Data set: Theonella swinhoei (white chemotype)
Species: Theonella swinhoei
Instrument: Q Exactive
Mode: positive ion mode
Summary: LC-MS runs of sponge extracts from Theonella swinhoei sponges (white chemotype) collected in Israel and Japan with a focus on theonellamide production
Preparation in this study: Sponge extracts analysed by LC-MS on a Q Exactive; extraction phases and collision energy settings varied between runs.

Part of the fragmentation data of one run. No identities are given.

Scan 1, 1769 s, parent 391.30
149.0233=100
150.0267=10
167.0339=6
227.2004=52
228.2038=9

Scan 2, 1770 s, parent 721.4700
149.0232=1
149.0962=1
163.1115=2
165.0914=3
173.0598=2
177.1124=3
184.0735=1
193.1219=1
227.2004=20
228.2038=17
229.2067=8
230.2093=2
247.2052=13
248.2085=2
273.2219=1
291.2315=11
292.2349=2
307.2618=2
721.4704=100

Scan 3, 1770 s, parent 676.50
227.2004=100
228.2037=89
229.2064=38

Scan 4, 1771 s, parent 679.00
677.4441=100

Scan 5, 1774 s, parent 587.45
227.2005=100
228.2038=81
229.2065=11

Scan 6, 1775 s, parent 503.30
125.0000=17
130.1591=4
133.0860=11
169.0259=7
501.3400=100

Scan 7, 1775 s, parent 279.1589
57.0707=17
90.9482=6
118.9429=56
136.9532=34
149.0233=100
150.0266=9
160.9895=50
177.0051=5
179.0001=100
180.0026=7

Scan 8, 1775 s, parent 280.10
118.9429=21
136.9533=14
149.0234=73
150.0267=7
160.9895=48
177.0049=4
179.0001=100
180.0027=7

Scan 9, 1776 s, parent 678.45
147.0804=2
157.1224=5
165.0910=2
175.1329=6
177.1120=2
227.2002=6
228.2040=6
229.2064=4
247.2050=7
291.2319=8
495.2684=2
678.4477=100

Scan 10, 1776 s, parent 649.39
149.0234=1
157.1224=11
158.1257=1
159.1380=2
169.0262=1
173.0602=5
175.0750=3
175.1330=19
176.1362=1
177.1123=3
197.1180=1
217.0857=1
219.1007=2
227.2005=7
233.1747=5
239.1266=1
251.1851=1
272.2942=1
299.0623=1
307.2627=4
309.2266=1
323.2574=3
516.4025=3
517.4067=1
518.4194=1
647.3962=16
649.3923=100

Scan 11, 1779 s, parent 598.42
133.0861=5
171.1380=14
227.2005=100
228.2039=17

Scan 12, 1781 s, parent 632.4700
227.2005=100
228.2039=86
229.2065=42
230.2098=4
